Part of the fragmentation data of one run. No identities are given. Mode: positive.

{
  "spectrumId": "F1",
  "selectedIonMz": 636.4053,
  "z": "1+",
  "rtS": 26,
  "peaks": [[114.0915,27.2],[158.1175,77.7],[159.1211,7.1],[289.1813,5.4],[289.2118,100.0],[290.2152,19.6]]
}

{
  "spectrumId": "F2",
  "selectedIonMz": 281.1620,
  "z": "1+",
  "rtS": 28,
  "peaks": [[114.0915,65.9],[115.0950,5.4],[158.1174,14.3],[219.0760,5.2],[245.1856,100.0],[246.1890,13.8]]
}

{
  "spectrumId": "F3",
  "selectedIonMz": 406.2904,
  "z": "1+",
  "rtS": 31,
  "peaks": [[114.0916,34.3],[155.0701,5.4],[158.1175,73.7],[159.1210,9.1],[289.1815,4.9],[289.2118,100.0],[290.2153,18.1],[389.1908,5.2]]
}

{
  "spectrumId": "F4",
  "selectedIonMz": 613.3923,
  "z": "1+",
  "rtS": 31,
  "peaks": [[114.0915,24.4],[158.1174,71.2],[159.1210,6.2],[289.1812,4.8],[289.2118,100.0],[290.2154,17.3]]
}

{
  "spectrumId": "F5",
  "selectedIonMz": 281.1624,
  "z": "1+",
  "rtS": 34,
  "peaks": [[114.0915,70.9],[115.0949,6.8],[158.1174,12.8],[168.1380,7.2],[193.0970,5.0],[219.0761,6.9],[245.1855,100.0],[246.1887,13.6]]
}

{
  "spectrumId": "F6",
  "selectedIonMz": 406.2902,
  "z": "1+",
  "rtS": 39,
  "peaks": [[114.0917,30.3],[155.0700,7.9],[158.1174,77.8],[159.1213,9.0],[289.2118,100.0],[290.2145,18.2],[389.1812,9.0]]
}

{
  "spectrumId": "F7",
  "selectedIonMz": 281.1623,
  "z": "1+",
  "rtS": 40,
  "peaks": [[114.0916,52.9],[115.0950,4.0],[158.1174,14.6],[168.1381,4.7],[219.0763,8.9],[245.1856,100.0],[246.1889,14.0]]
}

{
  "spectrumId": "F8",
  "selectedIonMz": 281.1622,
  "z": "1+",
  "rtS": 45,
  "peaks": [[114.0916,48.5],[158.1175,13.1],[203.0224,7.9],[219.0762,6.8],[221.0367,4.5],[245.1857,100.0],[246.1888,11.8],[259.9984,4.9]]
}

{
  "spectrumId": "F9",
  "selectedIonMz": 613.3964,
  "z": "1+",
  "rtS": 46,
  "peaks": [[114.0915,25.6],[158.1175,84.1],[159.1231,4.6],[289.1814,4.6],[289.2118,100.0],[290.2148,14.4]]
}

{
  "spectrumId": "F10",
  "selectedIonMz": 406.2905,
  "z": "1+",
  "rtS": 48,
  "peaks": [[114.0916,21.1],[155.0703,7.9],[158.1175,68.1],[159.1209,9.5],[263.0268,6.0],[289.1815,5.2],[289.2118,100.0],[290.2149,20.0],[335.0479,4.7],[389.1880,10.2]]
}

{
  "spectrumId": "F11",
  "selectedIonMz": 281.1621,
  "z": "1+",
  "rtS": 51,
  "peaks": [[114.0916,51.2],[158.1176,13.6],[203.0225,8.5],[219.0762,8.2],[221.0332,5.0],[245.1857,100.0],[246.1891,13.3],[259.9978,6.4]]
}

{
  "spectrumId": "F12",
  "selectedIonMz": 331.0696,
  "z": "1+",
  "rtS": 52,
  "peaks": [[114.0915,11.8],[158.1175,15.7],[159.0328,7.7],[176.1279,5.1],[185.0118,17.7],[203.0225,100.0],[204.0261,7.7],[221.0331,63.7],[222.0363,6.2],[331.0695,27.8]]
}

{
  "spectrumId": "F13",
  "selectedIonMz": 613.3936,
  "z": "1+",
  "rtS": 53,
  "peaks": [[114.0916,25.8],[158.1175,83.7],[159.1228,5.8],[289.1815,4.9],[289.2118,100.0],[290.2153,16.6]]
}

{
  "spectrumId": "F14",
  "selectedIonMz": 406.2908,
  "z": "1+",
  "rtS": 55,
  "peaks": [[114.0916,23.4],[155.0702,8.4],[158.1175,75.6],[159.1210,8.0],[289.1815,5.4],[289.2119,100.0],[290.2148,20.1],[389.1798,8.6]]
}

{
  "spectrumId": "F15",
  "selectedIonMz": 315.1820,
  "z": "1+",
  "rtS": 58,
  "peaks": [[106.0667,5.4],[114.0915,53.1],[122.0854,6.7],[123.0918,100.0],[124.0952,9.6],[134.0857,4.0],[140.1066,7.1],[142.1246,5.3],[149.0728,8.2],[149.1072,7.5],[158.1175,81.7],[167.1202,45.4],[168.1236,4.6],[175.0891,10.0],[186.1517,12.0],[193.0970,35.2],[194.1030,4.6]]
}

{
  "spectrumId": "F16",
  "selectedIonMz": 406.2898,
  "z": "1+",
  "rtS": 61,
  "peaks": [[114.0915,26.1],[155.0725,9.4],[158.1175,72.7],[159.1231,7.0],[289.1814,4.7],[289.2118,100.0],[290.2149,14.8],[389.1802,13.3]]
}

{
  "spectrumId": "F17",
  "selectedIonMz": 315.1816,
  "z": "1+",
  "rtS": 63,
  "peaks": [[102.0926,6.4],[114.0915,61.9],[122.0853,6.9],[123.0917,100.0],[124.0966,9.9],[140.1070,13.0],[142.1244,8.2],[149.0611,5.1],[149.0730,9.3],[149.1092,7.7],[158.1174,72.2],[167.1201,45.7],[175.0895,8.9],[186.1492,17.5],[193.0970,26.8],[216.1254,8.3]]
}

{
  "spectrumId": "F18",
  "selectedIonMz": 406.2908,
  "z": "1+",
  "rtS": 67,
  "peaks": [[114.0915,27.1],[155.0703,15.1],[158.1174,80.6],[159.1228,7.7],[173.0835,6.8],[289.2115,100.0],[290.2148,18.7],[389.1799,17.4]]
}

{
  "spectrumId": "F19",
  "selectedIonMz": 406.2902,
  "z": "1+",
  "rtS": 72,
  "peaks": [[114.0916,23.7],[155.0724,15.7],[158.1174,75.0],[159.1230,6.5],[173.0834,9.4],[289.2117,100.0],[290.2149,17.1],[389.1802,15.2],[390.1893,5.4]]
}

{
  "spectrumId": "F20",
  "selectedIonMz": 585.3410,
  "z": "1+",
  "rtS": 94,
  "peaks": [[114.0915,30.9],[123.0935,14.6],[149.0720,5.7],[158.1174,100.0],[159.1220,7.5],[193.0999,13.2],[219.0762,28.6],[245.1892,5.9],[341.1605,37.3],[342.1672,6.1],[585.3384,36.3]]
}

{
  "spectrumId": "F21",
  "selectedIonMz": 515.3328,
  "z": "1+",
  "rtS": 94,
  "peaks": [[114.0915,55.0],[158.1196,11.6],[245.1856,100.0],[246.1892,13.0]]
}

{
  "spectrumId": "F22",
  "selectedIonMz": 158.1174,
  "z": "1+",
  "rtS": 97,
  "peaks": [[88.9688,11.0],[90.9481,24.1],[97.0079,28.3],[106.0654,29.0],[106.9921,23.9],[107.9506,13.4],[113.9638,26.8],[114.0915,16.7],[121.0761,12.4],[123.0917,51.9],[124.0757,11.1],[125.0025,73.9],[125.9610,24.9],[128.9507,79.4],[131.9741,16.6],[135.9452,45.9],[146.9611,79.1],[149.0708,82.3],[149.1071,32.9],[150.0744,12.5],[153.9556,41.5],[158.1174,100.0]]
}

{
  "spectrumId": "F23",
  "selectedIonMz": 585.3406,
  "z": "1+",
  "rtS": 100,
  "peaks": [[114.0915,41.0],[123.0921,12.6],[149.0726,6.7],[158.1175,100.0],[159.1231,7.6],[193.1003,17.5],[219.0762,32.2],[245.1903,7.6],[341.1601,48.7],[342.1642,11.6],[585.3391,33.4]]
}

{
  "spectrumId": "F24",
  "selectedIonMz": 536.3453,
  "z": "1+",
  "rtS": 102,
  "peaks": [[114.0915,34.3],[158.1174,100.0],[159.1225,5.3],[219.0760,89.0],[220.0829,13.0],[245.1886,4.9],[267.1699,5.2],[292.1649,40.1],[293.1422,6.5],[293.1726,6.5],[536.3437,44.7]]
}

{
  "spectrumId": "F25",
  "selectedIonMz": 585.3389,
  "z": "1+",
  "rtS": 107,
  "peaks": [[114.0915,43.0],[123.0919,14.3],[149.0728,4.8],[158.1174,100.0],[159.1230,9.9],[193.0970,19.9],[219.0761,35.0],[245.1857,8.1],[305.1467,61.6],[341.1602,46.1],[342.1636,12.3],[585.3380,34.3]]
}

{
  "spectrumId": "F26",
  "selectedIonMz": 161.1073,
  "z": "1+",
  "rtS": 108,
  "peaks": [[80.9455,2.4],[114.9711,1.6],[115.9701,1.8],[116.9663,13.8],[119.0605,4.0],[125.0598,1.1],[137.9868,2.9],[138.9857,3.4],[139.9820,28.0],[146.0837,2.7],[161.1071,100.0]]
}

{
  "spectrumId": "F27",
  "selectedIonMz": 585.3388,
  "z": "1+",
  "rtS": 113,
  "peaks": [[114.0915,36.7],[123.0918,11.3],[149.0709,8.0],[158.1175,100.0],[159.1210,8.5],[193.0971,20.2],[219.0762,29.8],[245.1854,6.7],[341.1604,42.7],[342.1637,10.2],[585.3386,34.4]]
}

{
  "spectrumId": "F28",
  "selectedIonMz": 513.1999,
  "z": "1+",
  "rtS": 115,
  "peaks": [[151.0340,16.8],[173.0185,5.4],[173.0807,4.6],[257.0497,20.0],[257.1035,10.6],[259.0796,5.2],[279.0811,100.0],[280.0845,12.9],[385.0967,5.9]]
}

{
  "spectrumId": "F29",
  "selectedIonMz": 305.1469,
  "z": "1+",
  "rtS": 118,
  "peaks": [[84.9609,4.5],[100.0772,18.5],[114.0917,18.2],[123.0930,7.9],[130.0869,6.2],[145.0752,7.9],[155.0713,6.1],[173.0824,6.6],[174.1124,42.2],[185.0736,11.2],[202.1436,100.0],[203.1473,15.3]]
}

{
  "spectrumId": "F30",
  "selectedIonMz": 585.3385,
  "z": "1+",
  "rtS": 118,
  "peaks": [[102.0917,5.1],[114.0915,37.2],[123.0918,10.5],[149.0708,8.4],[158.1174,100.0],[159.1209,9.6],[193.0969,20.6],[219.0762,30.2],[245.1855,7.1],[341.1603,45.6],[342.1630,10.6],[585.3377,35.5]]
}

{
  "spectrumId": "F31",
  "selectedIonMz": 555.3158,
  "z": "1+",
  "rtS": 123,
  "peaks": [[145.0735,15.1],[189.0632,5.7],[289.1217,5.2],[289.1519,100.0],[290.1550,18.9]]
}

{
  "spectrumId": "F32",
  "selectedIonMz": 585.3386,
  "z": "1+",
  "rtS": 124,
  "peaks": [[114.0915,34.4],[123.0917,8.9],[149.0708,7.2],[158.1174,100.0],[159.1209,10.2],[193.0970,18.4],[219.0762,26.0],[245.1853,5.3],[341.1604,40.3],[342.1636,9.4],[585.3387,37.4]]
}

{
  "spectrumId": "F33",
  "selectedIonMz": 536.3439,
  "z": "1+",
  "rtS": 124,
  "peaks": [[114.0915,37.0],[158.1174,100.0],[159.1209,9.8],[219.0762,92.0],[220.0796,13.3],[245.1853,7.1],[292.1651,39.8],[293.1685,8.3],[463.2542,4.1],[536.3436,42.2]]
}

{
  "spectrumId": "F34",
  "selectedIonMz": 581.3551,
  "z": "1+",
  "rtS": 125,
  "peaks": [[114.0915,38.4],[158.1174,100.0],[159.1232,9.8],[175.0522,4.4],[193.0634,7.3],[193.0976,5.9],[219.0763,7.2],[237.0644,4.4],[237.0866,71.6],[238.0940,7.5],[245.1897,8.9],[319.1703,4.7],[337.1752,6.3],[581.3532,41.6]]
}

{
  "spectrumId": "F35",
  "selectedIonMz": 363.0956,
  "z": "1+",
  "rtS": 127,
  "peaks": [[119.0018,4.9],[163.0277,41.7],[181.0381,15.4],[273.0641,100.0],[274.0674,14.0],[291.0746,47.1],[292.0786,5.1],[317.0903,18.2]]
}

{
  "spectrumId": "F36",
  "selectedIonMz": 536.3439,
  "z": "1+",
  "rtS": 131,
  "peaks": [[114.0915,34.7],[158.1174,100.0],[159.1208,9.1],[219.0762,95.2],[220.0793,11.3],[245.1853,5.7],[292.1651,43.8],[293.1682,6.6],[536.3442,40.3]]
}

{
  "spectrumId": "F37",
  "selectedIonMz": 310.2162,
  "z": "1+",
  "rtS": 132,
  "peaks": [[75.1003,6.3],[87.0445,6.9],[100.0760,9.1],[167.0812,8.5],[175.0851,4.5],[219.1126,12.1],[237.1230,64.0],[238.1263,10.2],[248.1387,7.6],[265.1655,100.0],[266.1680,18.9],[310.2118,30.3]]
}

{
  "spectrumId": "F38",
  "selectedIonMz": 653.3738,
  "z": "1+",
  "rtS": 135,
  "peaks": [[114.0916,35.4],[155.0700,7.6],[158.1175,100.0],[159.1210,7.8],[173.0808,4.4],[175.0864,28.5],[193.0971,5.4],[409.1978,5.8],[653.3747,35.3]]
}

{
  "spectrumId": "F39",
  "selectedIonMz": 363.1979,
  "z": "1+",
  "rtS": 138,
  "peaks": [[114.0928,0.5],[363.1977,100.0]]
}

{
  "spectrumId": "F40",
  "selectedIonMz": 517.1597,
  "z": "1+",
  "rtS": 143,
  "peaks": [[301.0590,100.0],[302.0623,14.8],[319.0695,40.9],[320.0729,6.3]]
}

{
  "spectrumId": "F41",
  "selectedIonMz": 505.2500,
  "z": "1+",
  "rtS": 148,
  "peaks": [[239.0886,100.0],[240.0920,12.8],[289.1516,24.1],[290.1547,4.5],[309.0409,5.1]]
}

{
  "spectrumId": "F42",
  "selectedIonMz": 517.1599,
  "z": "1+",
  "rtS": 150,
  "peaks": [[301.0590,100.0],[302.0624,13.9],[319.0695,41.7],[320.0731,6.2]]
}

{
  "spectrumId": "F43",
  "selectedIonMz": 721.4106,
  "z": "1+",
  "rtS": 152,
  "peaks": [[111.0442,4.0],[114.0915,40.1],[155.0701,28.6],[158.1174,100.0],[159.1208,8.8],[173.0806,8.2],[217.1067,5.4],[477.2322,4.5],[721.4103,30.5]]
}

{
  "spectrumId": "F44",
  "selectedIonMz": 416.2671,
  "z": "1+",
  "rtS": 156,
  "peaks": [[95.0163,4.6],[103.0757,100.0],[104.0789,6.3],[109.0318,8.7],[135.0471,30.1],[147.0470,19.8],[147.1015,62.1],[148.1048,5.5],[149.0709,4.1],[165.0579,4.4],[179.0732,9.8],[191.0732,7.4],[223.0995,6.5],[235.0991,8.5],[353.1986,12.5],[371.2091,9.6],[416.2670,5.8]]
}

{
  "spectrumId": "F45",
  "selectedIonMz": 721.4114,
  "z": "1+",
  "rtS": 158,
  "peaks": [[114.0915,38.8],[155.0701,30.1],[158.1174,100.0],[159.1209,9.5],[173.0808,8.4],[217.1071,5.4],[477.2337,4.5],[721.4104,35.2]]
}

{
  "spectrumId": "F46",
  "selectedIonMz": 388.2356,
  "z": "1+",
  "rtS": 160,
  "peaks": [[89.0602,6.0],[95.0163,11.1],[103.0757,100.0],[104.0802,5.5],[109.0318,11.7],[111.0444,6.3],[114.0916,41.6],[123.0917,11.9],[135.0471,33.1],[147.0470,18.8],[147.1014,44.9],[149.0709,8.5],[155.0701,45.4],[158.1175,38.6],[167.1204,6.2],[173.0807,15.1],[179.0734,8.9],[193.0971,10.6],[217.1105,7.5],[219.0764,8.4],[235.0993,6.1],[353.1987,5.3]]
}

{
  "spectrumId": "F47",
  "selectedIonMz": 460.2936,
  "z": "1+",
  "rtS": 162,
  "peaks": [[95.0163,6.5],[103.0757,100.0],[104.0802,4.6],[109.0317,4.3],[114.0916,9.1],[123.0933,5.6],[135.0472,12.2],[147.0471,20.2],[147.1014,32.3],[179.0733,13.8],[191.0732,14.2],[235.0993,8.1],[397.2247,8.1],[415.2347,4.8],[460.2942,6.3]]
}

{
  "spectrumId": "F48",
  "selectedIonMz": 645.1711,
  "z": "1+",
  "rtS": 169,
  "peaks": [[119.0017,5.9],[145.0170,4.2],[158.1174,7.6],[163.0276,58.4],[181.0382,20.8],[191.0225,89.1],[192.0259,5.6],[209.0330,19.2],[365.0652,100.0],[366.0684,19.0],[383.0757,21.9],[384.0792,4.2]]
}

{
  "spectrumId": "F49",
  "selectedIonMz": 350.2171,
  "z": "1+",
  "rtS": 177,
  "peaks": [[83.0505,7.2],[101.0601,14.2],[111.0456,41.6],[114.0915,18.5],[129.0562,23.6],[147.0664,5.0],[149.0708,63.3],[155.0701,60.1],[173.0808,45.8],[185.0807,72.5],[186.0868,6.3],[203.0912,44.2],[217.1065,30.5],[261.1345,11.6],[305.1259,5.9],[305.1587,100.0],[306.1678,9.2],[350.2166,94.5]]
}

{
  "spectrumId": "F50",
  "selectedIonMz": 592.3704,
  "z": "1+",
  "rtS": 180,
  "peaks": [[89.0611,8.2],[95.0163,13.2],[103.0757,100.0],[104.0802,4.5],[117.0913,4.8],[121.0318,5.0],[133.0877,5.0],[147.0471,34.8],[147.1014,37.6],[155.0723,5.0],[165.0578,7.9],[179.0759,4.0],[191.0732,21.6],[235.1033,11.8],[592.3730,14.5]]
}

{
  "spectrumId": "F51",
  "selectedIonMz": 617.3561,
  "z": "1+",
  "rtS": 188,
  "peaks": [[77.0058,4.4],[87.0445,4.1],[89.0602,9.0],[95.0163,31.6],[103.0757,100.0],[104.0790,5.0],[117.0912,5.9],[121.0317,8.2],[123.0917,11.1],[145.0678,4.5],[147.0471,45.4],[147.1015,18.7],[148.0483,4.0],[149.0709,10.8],[155.0701,4.5],[165.0577,9.7],[191.0732,16.7],[217.1067,5.4],[235.0993,4.2],[259.1070,4.6],[365.1702,4.1]]
}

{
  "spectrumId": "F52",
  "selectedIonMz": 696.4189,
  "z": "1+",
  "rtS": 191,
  "peaks": [[87.0445,4.7],[89.0601,7.8],[95.0163,15.8],[103.0757,100.0],[104.0790,5.1],[117.0911,6.2],[121.0317,5.5],[133.0858,5.0],[147.0470,41.3],[147.1014,33.0],[165.0576,6.3],[191.0732,21.0],[235.0992,8.7]]
}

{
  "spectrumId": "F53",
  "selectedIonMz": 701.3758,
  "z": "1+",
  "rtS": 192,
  "peaks": [[114.0928,1.7],[158.1196,2.8],[289.2120,2.9],[521.2975,1.2],[565.3194,3.2],[566.3254,1.3],[701.3740,100.0]]
}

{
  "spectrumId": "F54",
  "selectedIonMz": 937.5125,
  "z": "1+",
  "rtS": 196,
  "peaks": [[114.0915,39.2],[155.0701,31.1],[158.1174,100.0],[159.1208,8.3],[173.0807,9.0],[217.1067,5.6],[937.5103,21.9]]
}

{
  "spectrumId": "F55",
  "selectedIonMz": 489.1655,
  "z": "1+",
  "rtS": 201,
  "peaks": [[163.0275,23.1],[181.0381,7.5],[251.0798,100.0],[252.0831,10.5],[255.0533,7.0],[273.0640,36.3],[274.0672,4.7],[291.0747,11.6],[317.0902,5.3],[361.1164,36.5],[362.1196,6.6],[489.1646,92.4]]
}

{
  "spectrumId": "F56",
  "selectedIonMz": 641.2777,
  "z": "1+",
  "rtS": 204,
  "peaks": [[293.1424,1.1],[337.1319,1.6],[345.1518,4.0],[431.1504,0.9],[493.2155,3.6],[519.1943,18.8],[520.1972,5.7],[641.2784,100.0]]
}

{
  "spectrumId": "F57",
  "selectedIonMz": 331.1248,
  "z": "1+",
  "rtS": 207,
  "peaks": [[83.0498,15.9],[101.0611,14.6],[111.0456,26.7],[114.0916,70.6],[123.0987,29.7],[129.0562,14.1],[145.1113,9.0],[149.0708,100.0],[155.0702,60.9],[158.1175,32.0],[167.1202,27.8],[173.0807,28.1],[175.0865,35.9],[192.0793,12.0],[193.0971,71.0],[205.1050,11.5],[207.1160,14.6],[217.1104,22.3],[219.0798,12.8],[227.1149,41.7],[245.1896,12.2],[253.0707,11.7]]
}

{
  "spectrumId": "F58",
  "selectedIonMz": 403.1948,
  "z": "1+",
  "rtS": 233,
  "peaks": [[83.0497,8.5],[89.0611,4.9],[111.0443,15.3],[114.0915,4.1],[123.0918,4.2],[127.0754,5.6],[129.0546,8.7],[132.0566,5.7],[155.0701,100.0],[156.0734,9.7],[187.0963,20.9],[219.0762,5.0]]
}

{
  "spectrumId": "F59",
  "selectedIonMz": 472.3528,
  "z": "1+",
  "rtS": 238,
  "peaks": [[83.0861,4.1],[87.0445,4.2],[89.0602,52.0],[103.0757,100.0],[104.0789,5.3],[133.0859,33.5],[147.1014,30.4],[177.1119,8.1],[297.1903,26.9],[298.1940,5.1]]
}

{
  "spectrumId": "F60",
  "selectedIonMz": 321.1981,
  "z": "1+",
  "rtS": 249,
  "peaks": [[89.0603,4.4],[101.0601,18.7],[111.0443,7.3],[114.0916,62.6],[115.0949,4.2],[123.0806,36.6],[155.0703,12.4],[158.1175,100.0],[159.1210,9.4],[173.0807,12.4],[187.0963,12.9],[217.1070,21.5],[219.0762,33.9],[220.0797,5.5],[245.1858,29.7],[246.1887,4.5],[293.1675,29.2],[321.1980,6.5]]
}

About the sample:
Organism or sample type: Homo sapiens
Mass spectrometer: Q Exactive
Preparation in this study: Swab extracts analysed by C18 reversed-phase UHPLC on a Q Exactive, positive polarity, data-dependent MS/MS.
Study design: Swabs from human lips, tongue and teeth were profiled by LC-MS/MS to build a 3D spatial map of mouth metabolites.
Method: C18 RP-UHPLC, Q Exactive, positive mode
Material: mouth swab
Dataset: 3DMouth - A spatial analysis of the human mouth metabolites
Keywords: Human, Swab, Mouth, Teeth
Accession: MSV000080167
